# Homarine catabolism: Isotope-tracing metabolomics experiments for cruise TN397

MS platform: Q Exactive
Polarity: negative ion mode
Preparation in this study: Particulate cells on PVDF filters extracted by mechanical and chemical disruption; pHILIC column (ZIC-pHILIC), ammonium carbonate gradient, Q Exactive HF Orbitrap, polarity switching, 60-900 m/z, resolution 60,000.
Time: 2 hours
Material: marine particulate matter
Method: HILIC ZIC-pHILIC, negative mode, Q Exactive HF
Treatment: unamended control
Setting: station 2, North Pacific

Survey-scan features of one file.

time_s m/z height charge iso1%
688 82.040 7.1e5 - -
688 90.970 5.9e5 - -
688 82.029 5.2e5 - -
691 115.003 2.3e6 1 5
692 61.996 5.5e5 - -
692 71.013 5.0e5 - -
692 74.993 1.2e6 - -
692 61.017 5.4e5 - -
694 61.001 6.1e5 - -
694 171.006 4.5e5 - -
696 90.970 7.2e5 - -
696 318.096 5.1e5 1 12
697 91.029 1.2e6 - -
697 145.051 7.6e5 - -
697 120.056 5.4e5 1 9
697 136.051 5.0e5 - -
697 148.051 4.7e5 - -
697 131.035 4.4e5 - -
698 165.019 5.0e6 1 9
698 121.028 2.1e6 1 8
702 104.034 7.3e5 - -
702 96.976 6.6e5 - -
703 172.957 3.2e6 - -
703 95.979 1.0e6 - -
703 208.934 9.4e5 - -
703 154.947 8.2e5 - -
703 94.979 1.7e7 - -
703 76.969 1.1e6 - -
704 91.029 1.3e6 - -
704 105.045 5.0e5 - -
707 61.016 5.8e5 - -
708 61.017 6.3e5 - -
709 211.037 4.5e5 - -
715 61.017 5.3e5 - -
719 74.993 9.3e5 - -
720 61.017 9.8e5 - -
721 74.024 5.1e5 - -
723 61.996 5.5e5 - -
726 146.045 2.5e7 1 5
726 102.055 3.1e6 1 4
726 128.034 2.5e6 1 6
727 61.001 5.5e5 - -
727 61.017 5.9e5 - -
727 186.025 4.6e5 1 11
728 61.987 2.4e6 - -
732 107.035 3.4e6 1 4
732 132.056 1.4e6 1 7
732 121.051 1.1e6 - -
732 131.036 5.7e5 - -
732 66.009 5.4e5 - -
732 133.051 5.3e5 - -
732 148.051 5.2e5 - -
732 134.035 5.1e5 - -
732 122.035 4.8e5 - -
732 80.916 4.8e5 - -
736 317.055 5.6e6 1 11
744 132.029 2.2e6 1 5
746 80.964 7.3e5 - -
747 172.957 8.3e5 - -
757 61.017 7.0e5 - -
760 61.996 4.8e5 - -
770 147.029 5.1e5 1 6
771 117.018 2.3e6 1 4
782 145.013 5.5e5 1 10
784 61.017 5.2e5 - -
790 61.987 1.9e6 - -
794 61.016 6.9e5 - -
797 61.987 1.7e6 - -
799 80.964 8.3e5 - -
800 61.987 1.8e6 - -
802 175.024 1.6e6 1 6
807 165.019 5.9e5 1 9
813 133.013 2.0e6 1 4
815 61.987 1.8e6 - -
823 61.017 6.0e5 - -
827 61.987 1.5e6 - -
840 61.987 1.7e6 - -
845 90.970 1.3e6 - -
858 61.017 6.5e5 - -
860 74.993 1.8e6 - -
860 61.987 1.5e6 - -
860 80.964 6.1e5 - -
867 61.987 1.6e6 - -
868 91.029 1.4e6 1 7
868 132.983 4.5e5 - -
869 90.970 1.3e6 - -
874 121.051 4.5e5 - -
876 81.045 8.2e5 - -
876 98.966 1.3e6 - -
876 95.024 4.5e5 - -
877 96.712 5.2e5 - -
878 76.987 2.1e6 - -
878 96.941 1.7e6 - -
879 314.865 4.1e6 1 19
879 79.956 3.6e6 - -
879 412.832 8.0e5 - -
879 174.937 6.1e5 - -
880 98.963 8.6e6 - -
880 176.916 1.7e6 - -
880 61.996 1.1e6 - -
880 84.008 5.1e5 - -
881 96.959 1.0e9 - -
881 194.927 1.2e8 1 0
881 97.958 9.0e6 - -
881 107.035 3.9e6 - -
881 132.056 1.6e6 - -
881 120.056 1.3e6 - -
881 131.035 1.2e6 - -
881 90.009 1.1e6 - -
881 118.040 7.5e5 - -
881 390.863 5.0e5 - -
882 98.955 4.8e7 - -
882 176.997 2.6e6 - -
882 292.895 2.5e6 - -
882 216.909 8.0e5 - -
882 407.889 4.9e5 - -
882 88.003 4.9e5 - -
882 74.024 4.7e5 - -
883 65.013 2.5e6 - -
883 96.976 2.0e6 - -
883 68.013 1.9e6 - -
883 134.035 9.4e5 - -
883 95.951 8.4e5 - -
883 97.206 7.8e5 - -
883 86.024 6.7e5 - -
884 96.909 3.8e6 - -
884 97.008 3.3e6 - -
884 195.926 2.0e6 - -
884 96.942 1.9e6 - -
884 61.017 1.7e6 - -
884 97.963 1.7e6 - -
884 111.055 8.3e5 - -
884 505.856 5.3e5 - -
884 96.870 4.8e5 - -
885 61.017 8.1e5 - -
885 106.040 2.3e7 1 5
885 83.024 6.8e6 - -
885 109.040 4.6e6 - -
885 91.029 4.1e6 - -
885 92.024 2.2e6 - -
885 145.051 2.1e6 - -
885 82.040 1.9e6 - -
885 82.029 1.7e6 - -
885 330.842 1.3e6 - -
885 163.062 1.2e6 - -
885 123.055 1.1e6 - -
885 316.861 1.1e6 - -
885 105.045 1.0e6 - -
885 110.035 9.7e5 - -
885 61.001 9.5e5 - -
885 98.023 6.2e5 - -
886 80.964 9.5e5 - -
888 61.001 1.1e6 - -
889 61.987 2.0e6 - -
890 216.897 1.3e6 - -
892 61.995 1.0e7 - -
893 96.969 3.2e6 - -
893 97.040 5.3e5 - -
893 61.115 4.6e5 - -
895 106.040 1.4e7 1 5
895 107.035 3.9e6 - -
895 109.040 3.0e6 - -
895 83.024 2.9e6 - -
895 91.029 2.6e6 - -
895 92.024 1.7e6 - -
895 131.035 1.1e6 - -
895 136.051 1.0e6 - -
895 148.051 9.4e5 - -
895 120.056 9.0e5 - -
895 66.009 8.8e5 - -
895 122.035 8.2e5 - -
895 95.024 7.6e5 - -
895 130.040 7.5e5 - -
895 90.009 7.5e5 - -
895 134.035 7.3e5 - -
895 133.051 6.5e5 - -
895 121.051 6.4e5 - -
895 110.035 6.3e5 - -
895 108.019 5.8e5 - -
895 107.024 5.7e5 - -
895 75.008 5.5e5 - -
895 175.062 5.5e5 - -
895 171.067 5.3e5 - -
895 96.942 8.3e5 - -
895 61.017 7.2e5 - -
895 163.062 6.0e5 - -
895 96.978 4.7e5 - -
897 62.996 7.4e6 - -
897 152.917 7.3e5 - -
898 136.939 2.3e6 1 16
898 61.017 1.1e6 - -
905 132.056 1.6e6 - -
905 118.040 4.9e5 - -
908 80.964 7.8e5 - -
909 88.987 1.3e6 - -
914 106.040 7.0e6 1 6
914 107.035 2.1e6 1 4
914 91.029 1.3e6 1 5
914 132.056 1.0e6 - -
914 92.024 9.1e5 - -
914 145.051 7.3e5 - -
914 120.056 6.0e5 1 5
914 82.029 5.5e5 - -
914 148.051 4.8e5 - -
914 121.051 4.6e5 - -
914 131.035 4.6e5 - -
914 122.035 4.6e5 - -
917 132.056 1.0e6 - -
923 122.035 5.7e5 - -
930 61.987 1.3e6 - -
931 98.966 7.5e5 - -
931 61.017 6.5e5 - -
933 61.017 5.0e5 - -
934 61.987 1.2e6 - -
935 106.040 3.6e6 - -
935 107.035 9.9e5 - -
935 132.056 5.2e5 - -
935 92.024 5.0e5 - -
943 61.987 1.2e6 - -
949 61.987 1.3e6 - -
955 106.040 3.6e6 1 5
955 132.056 5.8e5 1 6
957 61.987 1.2e6 - -
957 98.966 7.9e5 - -
957 61.017 6.0e5 - -
958 116.927 4.8e5 - -
962 116.927 6.4e5 - -
968 116.927 7.4e5 - -
968 107.035 7.3e5 - -
972 96.959 1.2e6 - -
973 61.987 1.1e6 - -
973 116.927 7.4e5 - -
976 61.987 1.1e6 - -
979 96.959 1.6e6 - -
986 106.040 1.9e6 - -
986 96.959 1.1e6 - -
986 107.035 5.4e5 - -
989 61.017 6.6e5 - -
994 96.959 1.3e6 - -
996 106.040 2.7e6 1 5
996 107.035 7.5e5 - -
997 96.959 6.7e5 - -
999 61.987 1.1e6 - -
1000 61.017 5.8e5 - -
1013 96.959 1.9e6 - -
1013 61.987 1.1e6 - -
1018 61.987 1.2e6 - -
1018 116.927 1.0e6 - -
1022 132.056 5.0e5 - -
1023 96.959 2.4e6 - -
1023 61.987 1.3e6 - -
1023 61.017 6.4e5 - -
1023 98.966 6.4e5 - -
1023 61.001 4.8e5 - -
1026 116.927 1.3e6 - -
1026 107.035 8.3e5 - -
1027 106.040 3.0e6 - -
1028 83.024 1.3e6 - -
1028 65.013 5.3e5 - -
1028 68.013 4.7e5 - -
1032 61.017 5.5e5 - -
1033 106.040 3.4e6 1 5
1033 109.040 9.1e5 1 6
1033 91.029 6.3e5 - -
1033 132.056 5.5e5 - -
1034 61.987 1.2e6 - -
1034 107.035 9.7e5 - -
1046 96.959 2.2e6 - -
1046 116.927 1.3e6 - -
1051 61.987 1.2e6 - -
1058 96.959 1.6e6 - -
1058 106.040 1.6e6 - -
1058 107.035 4.5e5 - -
1060 112.936 5.9e5 - -
1060 61.017 5.5e5 - -
1063 61.987 1.1e6 - -
1070 96.959 1.9e6 - -
1070 61.987 1.1e6 - -
1072 61.017 7.7e5 - -
1073 80.964 7.5e5 - -
1076 83.024 1.1e6 - -
1076 109.040 9.1e5 1 6
1077 106.040 3.5e6 1 5
1077 61.987 1.1e6 - -
1077 107.035 1.0e6 - -
1077 91.029 6.3e5 - -
1077 132.056 6.0e5 - -
1083 96.959 2.0e6 - -
1083 61.987 1.2e6 - -
1087 61.987 1.2e6 - -
1093 61.017 6.0e5 - -
1096 98.966 6.5e5 - -
1106 61.987 1.0e6 - -
1109 80.964 6.7e5 - -
1110 106.040 8.7e5 1 4
1110 61.017 7.0e5 - -
1118 61.987 1.0e6 - -
1124 106.040 6.5e5 - -
1129 118.941 7.0e5 1 3
1130 238.892 1.3e6 - -
1130 158.925 4.9e5 - -
1136 61.017 6.1e5 - -
1143 98.966 4.7e5 - -
1146 132.983 5.7e5 - -
1163 106.040 9.5e5 1 7
1172 61.987 9.1e5 - -
1172 61.017 5.4e5 - -
1176 106.040 1.2e6 - -
1177 61.987 9.1e5 - -
1191 61.017 7.5e5 - -
1196 106.040 7.0e5 - -
1201 61.987 9.1e5 - -
1216 61.017 5.6e5 - -
1227 96.959 6.2e5 - -
1235 96.959 7.3e5 - -
1246 61.017 7.0e5 - -
1252 61.987 8.7e5 - -
1259 61.987 9.3e5 - -
1259 80.964 6.5e5 - -
1259 96.959 5.3e5 - -
1274 96.969 9.6e5 - -
1275 96.959 7.4e5 - -
1276 61.016 6.7e5 - -
1280 61.016 4.6e5 - -
1282 106.040 7.7e5 - -
1284 96.969 9.5e5 - -
1288 96.959 1.4e6 - -
1301 96.959 6.5e5 - -
1305 61.017 6.4e5 - -
1305 122.035 5.9e5 - -
1306 105.045 4.8e5 - -
1307 61.017 4.9e5 - -
1309 61.996 5.3e5 - -
1311 81.045 5.2e5 - -
1313 92.024 1.1e6 - -
1313 76.987 8.0e5 - -
1313 122.035 7.5e5 - -
1315 96.969 1.3e6 - -
1316 61.001 5.5e5 - -
1318 61.987 1.2e6 - -
1323 92.024 1.1e6 - -
1323 122.035 7.8e5 - -
1323 93.008 5.9e5 - -
1325 61.017 5.0e5 - -
1328 61.996 5.8e5 - -
1329 106.040 7.5e6 1 5
1329 107.035 2.2e6 - -
1329 91.029 1.8e6 - -
1329 132.056 1.3e6 - -
1329 122.035 8.5e5 - -
1329 134.035 6.6e5 - -
1329 105.045 6.5e5 - -
1329 131.035 6.3e5 - -
1329 120.056 6.1e5 - -
1330 96.969 1.4e6 - -
1330 121.051 5.0e5 1 7
1330 130.040 4.7e5 - -
1330 123.055 4.5e5 - -
1331 61.987 1.1e6 - -
1333 92.024 1.1e6 - -
1333 136.051 8.5e5 - -
1333 105.045 6.4e5 - -
1333 124.051 5.4e5 - -
1336 61.017 8.0e5 - -
1342 96.969 1.3e6 - -
1349 61.987 1.0e6 - -
1352 61.996 5.4e5 - -
1355 122.035 9.5e5 - -
1356 145.051 8.7e5 - -
1358 61.996 5.7e5 - -
1359 65.013 2.0e6 1 3
1359 96.969 1.0e6 - -
1359 61.987 1.0e6 - -
1359 76.987 9.4e5 - -
1360 91.029 1.8e6 - -
1360 92.024 1.3e6 - -
1360 136.051 9.1e5 1 7
1360 82.029 8.3e5 1 6
1360 95.024 7.1e5 1 5
1360 66.009 6.8e5 - -
1360 110.035 6.4e5 - -
1360 163.062 5.7e5 1 14
1360 108.019 5.4e5 - -
1360 65.997 4.5e5 - -
1363 61.017 8.4e5 - -
1365 118.040 4.5e5 - -
1366 61.987 1.1e6 - -
1368 81.045 6.5e5 - -
1368 134.035 6.4e5 - -
1369 148.051 8.2e5 - -
1371 122.035 9.2e5 - -
1371 90.009 5.9e5 - -
1372 81.045 5.8e5 - -
1377 61.001 4.8e5 - -
1379 61.017 7.1e5 - -
1379 76.987 4.9e5 - -
1380 122.035 1.0e6 - -
1380 66.009 5.1e5 - -
1393 74.993 3.9e6 - -
1393 132.983 8.4e5 - -
